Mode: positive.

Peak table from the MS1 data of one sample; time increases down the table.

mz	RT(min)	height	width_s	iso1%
332.333	6.14	6.2e3	4	26
365.139	6.14	2.8e3	3	28
365.134	6.15	2.7e3	4	29
239.969	6.15	1.0e4	2	-
298.347	6.15	2.4e3	3	-
236.999	6.16	2.6e3	18	-
580.290	6.17	4.0e3	3	33
462.295	6.17	3.1e3	4	-
267.648	6.17	1.1e4	3	28
279.233	6.18	1.3e4	4	18
104.106	6.18	1.1e4	4	7
518.322	6.18	6.0e3	3	29
291.232	6.19	2.9e3	3	27
370.356	6.20	5.1e3	44	-
282.903	6.20	4.3e3	2	-
928.614	6.20	3.4e3	3	-
536.237	6.20	2.9e3	4	37
495.338	6.20	2.5e3	4	70
473.327	6.21	4.5e3	3	60
259.631	6.21	3.8e3	4	32
502.290	6.21	3.5e3	5	-
810.596	6.21	2.5e3	14	46
339.288	6.22	1.3e4	5	-
475.214	6.22	2.7e3	5	-
884.590	6.22	1.2e4	3	40
451.313	6.22	6.4e3	4	49
453.788	6.22	3.2e3	3	-
217.104	6.23	4.2e3	3	-
442.800	6.23	3.0e3	3	44
125.086	6.23	3.4e3	24	-
340.291	6.23	2.8e3	6	-
420.786	6.23	2.8e3	3	-
845.520	6.24	5.0e3	3	46
126.993	6.24	4.2e3	3	-
394.330	6.24	3.4e3	3	25
429.300	6.24	4.6e3	3	49
257.979	6.24	3.6e3	4	-
431.778	6.24	2.9e3	3	67
801.495	6.25	1.3e4	3	41
773.439	6.26	4.0e3	3	-
735.489	6.26	3.9e3	4	-
780.543	6.26	2.5e3	5	33
546.356	6.27	3.5e3	4	-
387.220	6.27	2.7e3	3	48
282.903	6.27	4.4e3	6	-
329.209	6.27	3.8e3	4	-
297.261	6.27	3.0e3	3	22
401.287	6.27	2.7e3	4	23
736.509	6.28	3.0e3	4	-
291.252	6.28	1.5e4	3	17
708.760	6.28	9.4e3	3	-
691.461	6.28	7.6e3	3	-
729.416	6.28	6.8e3	3	38
316.230	6.28	5.2e3	5	23
246.623	6.28	3.1e3	3	-
436.282	6.28	2.8e3	3	-
352.306	6.28	2.7e3	4	24
476.275	6.29	3.3e3	3	-
492.236	6.29	2.7e3	2	-
692.481	6.29	4.8e3	3	38
343.195	6.29	4.0e3	5	40
380.336	6.29	3.8e3	3	24
647.435	6.30	1.2e4	4	-
685.390	6.31	1.0e4	4	31
280.170	6.31	3.0e3	3	-
597.280	6.31	1.0e4	2	-
515.314	6.31	7.8e3	2	55
648.459	6.31	6.8e3	3	28
564.315	6.31	5.7e3	4	40
459.248	6.31	4.3e3	3	-
318.620	6.31	3.5e3	3	34
177.956	6.31	3.0e3	7	-
530.323	6.31	2.9e3	5	-
318.117	6.31	2.9e3	3	-
603.297	6.31	2.4e3	3	33
496.741	6.32	8.6e3	2	-
301.635	6.32	6.1e3	4	42
268.656	6.32	5.1e3	3	-
321.180	6.32	4.2e3	3	34
602.271	6.32	2.6e3	3	-
603.287	6.32	2.4e3	4	-
641.364	6.32	1.3e4	4	31
299.170	6.33	4.4e3	5	34
597.338	6.34	1.3e4	3	30
277.154	6.34	6.0e3	5	-
560.396	6.34	8.2e3	3	-
522.355	6.35	1.1e4	4	-
560.406	6.35	9.1e3	3	29
553.312	6.36	1.3e4	4	24
125.087	6.36	3.2e3	1	-
516.380	6.36	1.1e4	3	27
359.206	6.36	2.5e3	3	27
129.977	6.36	2.4e3	2	-
118.065	6.37	1.4e4	224	-
488.583	6.37	1.2e4	3	-
509.287	6.37	1.0e4	3	26
399.249	6.37	9.5e3	4	-
493.540	6.37	2.9e3	3	-
402.354	6.37	7.1e3	4	20
465.261	6.37	6.9e3	4	26
437.194	6.37	4.6e3	76	-
472.358	6.38	1.4e4	3	28
449.502	6.38	5.4e3	3	-
356.279	6.38	5.3e3	5	-
315.180	6.38	5.1e3	5	-
255.942	6.38	1.4e4	5	-
435.309	6.38	6.1e3	4	50
377.209	6.38	4.4e3	5	-
227.127	6.38	3.3e3	5	-
369.201	6.38	2.9e3	3	-
271.154	6.39	9.4e3	5	19
405.464	6.39	6.1e3	2	-
121.064	6.39	2.6e3	5	-
761.582	6.39	2.6e3	3	-
428.332	6.39	1.1e4	3	24
282.907	6.39	4.3e3	4	-
463.263	6.40	2.4e3	5	33
394.330	6.40	3.8e3	3	-
229.139	6.40	3.2e3	11	-
261.130	6.40	2.5e3	3	-
239.966	6.41	9.3e3	33	-
301.076	6.42	3.6e3	8	-
627.539	6.42	3.0e3	3	-
257.975	6.42	3.1e3	11	-
316.230	6.43	6.6e3	4	-
217.104	6.44	4.2e3	8	-
282.903	6.44	4.1e3	8	-
229.142	6.44	3.3e3	5	-
261.127	6.44	2.6e3	3	-
413.269	6.44	2.5e3	16	-
282.907	6.45	4.1e3	3	-
502.290	6.45	3.9e3	3	-
475.215	6.45	3.1e3	9	-
129.979	6.45	2.9e3	46	-
462.296	6.45	2.6e3	4	-
259.631	6.45	3.7e3	3	31
518.253	6.45	3.2e3	4	-
284.330	6.46	7.1e3	4	20
475.411	6.46	3.1e3	4	27
322.630	6.47	3.5e3	3	32
371.770	6.47	2.6e3	4	-
544.337	6.47	1.1e4	3	27
281.158	6.47	5.9e3	4	-
606.308	6.47	5.8e3	4	34
433.200	6.47	4.9e3	3	22
460.279	6.48	1.2e4	4	21
476.243	6.48	8.1e3	4	25
82.015	6.48	3.1e3	3	-
504.343	6.48	2.9e3	5	27
266.284	6.48	2.4e3	3	-
482.360	6.48	8.6e3	4	24
524.298	6.48	7.0e3	4	25
372.346	6.48	4.0e3	4	26
656.439	6.48	3.7e3	4	68
761.592	6.48	2.4e3	4	-
238.627	6.49	9.6e3	4	29
634.427	6.49	5.4e3	4	64
530.323	6.50	6.8e3	3	28
612.412	6.50	6.7e3	4	61
338.347	6.51	9.3e3	2	-
101.950	6.51	8.7e3	1	-
231.908	6.51	8.2e3	35	-
280.097	6.51	6.7e3	1	-
100.112	6.51	4.9e3	1	-
319.196	6.51	4.7e3	1	-
77.040	6.51	3.4e3	2	-
229.139	6.52	3.1e3	3	-
614.890	6.52	2.5e3	4	60
590.401	6.52	9.0e3	4	61
731.176	6.52	5.9e3	3	30
415.095	6.52	3.1e3	4	-
418.042	6.53	7.9e3	4	16
363.318	6.53	4.1e3	4	26
592.874	6.53	2.7e3	5	63
165.047	6.53	2.6e3	4	-
427.305	6.53	5.5e3	71	-
729.182	6.53	4.3e3	1	-
216.950	6.53	2.9e3	35	-
592.882	6.53	2.7e3	5	62
300.992	6.54	8.0e3	5	17
568.387	6.54	1.0e4	5	59
301.140	6.55	8.8e3	5	19
570.863	6.55	3.3e3	5	66
259.153	6.55	2.7e3	2	-
399.176	6.55	6.2e3	4	-
282.907	6.55	4.2e3	3	-
371.103	6.55	2.6e3	3	-
548.851	6.56	3.9e3	4	52
508.303	6.56	3.1e3	2	-
355.068	6.56	2.4e3	3	-
546.374	6.56	1.2e4	5	58
524.361	6.57	1.4e4	4	54
526.840	6.57	4.4e3	5	55
261.130	6.57	3.0e3	9	-
502.347	6.58	1.3e4	5	55
229.142	6.58	3.4e3	7	-
515.848	6.58	2.4e3	4	-
986.656	6.59	5.1e3	4	50
504.825	6.59	4.2e3	4	53
510.354	6.59	3.5e3	3	-
354.283	6.59	2.8e3	6	-
493.834	6.59	2.7e3	5	26
326.379	6.61	4.6e3	3	28
452.371	6.61	4.5e3	3	35
471.824	6.61	3.5e3	3	-
824.535	6.61	2.9e3	5	-
218.151	6.61	2.9e3	12	-
480.332	6.61	1.2e4	4	55
942.633	6.61	8.6e3	4	48
482.814	6.61	4.4e3	4	53
471.819	6.61	3.4e3	3	-
165.047	6.62	2.9e3	26	-
486.296	6.62	6.2e3	4	22
251.636	6.62	5.3e3	5	-
458.321	6.63	8.2e3	4	49
251.632	6.63	5.7e3	3	-
459.220	6.63	4.4e3	4	-
460.798	6.63	3.7e3	5	56
82.015	6.63	3.2e3	9	-
898.606	6.63	1.4e4	4	42
449.806	6.63	3.7e3	4	-
903.558	6.63	2.4e3	4	52
508.375	6.64	7.1e3	3	24
780.512	6.64	5.8e3	4	35
165.988	6.64	5.2e3	25	-
506.357	6.64	3.2e3	5	-
440.410	6.64	8.2e3	3	26
859.532	6.64	4.3e3	4	45
548.370	6.64	3.4e3	4	36
436.309	6.65	3.5e3	4	48
438.785	6.65	2.9e3	4	45
815.509	6.66	7.1e3	5	42
341.266	6.66	3.3e3	6	23
343.287	6.66	2.6e3	16	-
297.239	6.67	4.7e3	5	22
257.975	6.67	2.4e3	3	-
736.478	6.67	7.4e3	2	36
282.907	6.67	4.1e3	16	-
510.355	6.68	7.8e3	3	22
272.936	6.68	6.2e3	3	-
368.350	6.68	2.7e3	3	-
771.486	6.68	1.1e4	4	40
772.483	6.68	4.0e3	3	-
151.096	6.70	5.5e3	3	-
692.457	6.70	7.5e3	4	33
394.351	6.70	3.8e3	4	26
311.278	6.70	3.1e3	4	-
218.148	6.70	2.6e3	2	-
389.219	6.70	2.4e3	4	-
727.459	6.71	1.3e4	4	36
350.326	6.71	1.1e4	4	20
343.221	6.71	5.2e3	3	26
366.321	6.71	2.5e3	4	-
251.632	6.72	4.2e3	3	26
261.127	6.72	2.9e3	2	-
486.295	6.72	5.1e3	5	25
360.361	6.73	9.1e3	3	23
217.107	6.73	5.2e3	20	-
228.233	6.73	6.0e3	4	-
661.453	6.73	2.7e3	4	-
648.431	6.74	6.6e3	4	36
617.424	6.74	3.3e3	4	-
82.014	6.74	3.1e3	14	-
609.341	6.74	3.1e3	5	39
811.588	6.74	2.8e3	2	-
168.024	6.74	2.7e3	9	-
452.315	6.75	4.8e3	5	-
167.548	6.75	2.6e3	18	-
655.381	6.76	2.5e3	5	39
125.086	6.76	4.7e3	17	-
573.397	6.76	3.9e3	5	-
169.046	6.76	3.3e3	35	-
611.354	6.76	2.9e3	4	30
428.329	6.76	2.5e3	2	-
343.285	6.77	2.9e3	4	-
272.936	6.77	5.7e3	2	-
604.405	6.77	5.4e3	4	35
273.914	6.77	3.6e3	12	-
272.933	6.78	5.5e3	18	-
574.427	6.78	2.6e3	3	-
567.327	6.78	2.4e3	5	32
529.371	6.79	4.6e3	3	-
490.330	6.80	3.1e3	2	33
485.348	6.81	6.1e3	4	-
560.380	6.81	5.1e3	5	31
530.406	6.81	3.5e3	5	30
486.379	6.81	5.2e3	4	-
271.154	6.81	3.5e3	5	-
441.320	6.83	8.0e3	4	-
397.294	6.83	6.3e3	4	-
414.320	6.83	4.8e3	4	24
266.935	6.83	2.7e3	36	-
442.352	6.83	5.3e3	5	27
358.980	6.84	1.3e4	3	15
442.346	6.84	5.2e3	6	28
516.354	6.84	3.7e3	4	29
452.315	6.85	6.6e3	4	22
343.290	6.86	3.0e3	3	-
472.359	6.86	2.8e3	3	-
430.388	6.87	6.8e3	3	22
282.903	6.87	3.5e3	10	-
499.230	6.88	1.4e4	3	27
472.329	6.88	2.8e3	1	-
482.324	6.89	5.9e3	4	27
125.086	6.89	5.0e3	8	-
341.303	6.89	4.6e3	4	26
369.124	6.89	2.7e3	4	25
330.244	6.89	2.7e3	4	-
376.319	6.91	5.9e3	6	22
104.107	6.91	5.7e3	4	-
273.917	6.91	3.9e3	3	-
281.662	6.91	3.7e3	4	-
833.582	6.92	2.5e3	5	-
229.139	6.94	3.9e3	7	-
736.509	6.94	2.9e3	5	56
115.963	6.94	5.4e3	127	-
413.263	6.95	4.0e3	6	-
312.363	6.96	6.8e3	3	20
736.520	6.96	2.8e3	5	-
371.766	6.96	4.2e3	31	-
309.203	6.97	9.2e3	3	15
399.769	6.97	3.3e3	68	-
217.107	6.97	5.8e3	2	-
692.491	6.97	4.0e3	7	45
273.914	6.97	4.0e3	4	-
400.379	6.97	3.9e3	3	31
297.240	6.97	3.6e3	6	-
688.520	6.98	2.5e3	4	48
648.463	6.98	5.1e3	6	38
413.270	6.98	3.9e3	3	-
833.582	6.99	2.8e3	2	-
790.553	7.00	3.1e3	50	-
644.494	7.00	3.0e3	4	34
441.188	7.00	6.9e3	4	20
273.917	7.00	3.7e3	3	-
101.951	7.01	9.5e3	1	-
151.035	7.01	6.9e3	30	-
310.313	7.01	5.9e3	1	-
319.195	7.01	4.3e3	2	-
77.039	7.01	3.1e3	1	-
604.440	7.02	5.3e3	7	41
448.289	7.02	3.2e3	4	-
399.216	7.02	5.0e3	3	-
600.468	7.02	3.2e3	4	-
566.276	7.02	2.5e3	4	-
464.313	7.03	1.2e4	4	23
520.273	7.03	7.3e3	4	22
341.303	7.03	9.2e3	4	22
260.641	7.03	9.0e3	4	-
560.413	7.04	5.4e3	14	42
562.325	7.05	3.7e3	3	35
592.346	7.05	2.8e3	4	44
506.360	7.05	4.9e3	5	29
516.387	7.05	4.5e3	28	-
556.441	7.05	3.8e3	4	30
487.281	7.05	3.5e3	4	-
608.323	7.06	1.5e4	3	28
290.669	7.06	7.4e3	5	33
323.638	7.06	4.6e3	4	30
543.341	7.06	2.5e3	3	66
376.320	7.07	9.4e3	4	22
512.414	7.07	3.8e3	4	31
735.421	7.07	6.2e3	3	41
239.969	7.08	5.0e3	16	22
348.287	7.08	3.0e3	6	26
468.441	7.09	4.7e3	3	29
371.769	7.09	4.4e3	4	29
229.139	7.09	3.6e3	3	-
744.573	7.09	2.9e3	2	-
238.943	7.09	2.6e3	53	-
473.357	7.09	2.4e3	6	-
272.936	7.10	3.1e3	3	-
273.914	7.11	3.7e3	5	-
429.320	7.11	2.9e3	3	-
297.240	7.11	3.8e3	5	-
385.294	7.11	3.2e3	5	-
280.263	7.12	7.9e3	4	20
744.583	7.12	3.0e3	3	-
772.618	7.13	2.5e3	8	-
341.266	7.13	6.5e3	4	17
508.337	7.14	4.2e3	4	-
266.939	7.14	2.8e3	2	-
232.890	7.14	2.9e3	20	-
413.264	7.15	4.6e3	3	-
229.142	7.16	3.9e3	8	-
550.385	7.16	3.8e3	4	28
266.935	7.16	2.6e3	8	-
225.911	7.16	7.8e3	74	-
273.914	7.16	3.5e3	2	-
371.265	7.17	1.1e4	52	-
744.586	7.17	3.6e3	3	-
282.903	7.17	2.4e3	4	-
744.573	7.19	3.3e3	3	-
125.087	7.20	6.0e3	19	-
526.314	7.21	8.2e3	10	27
303.230	7.21	4.1e3	3	-
167.987	7.22	3.0e3	20	-
252.643	7.23	7.4e3	4	26
504.277	7.23	6.5e3	3	19
466.549	7.23	3.8e3	2	-
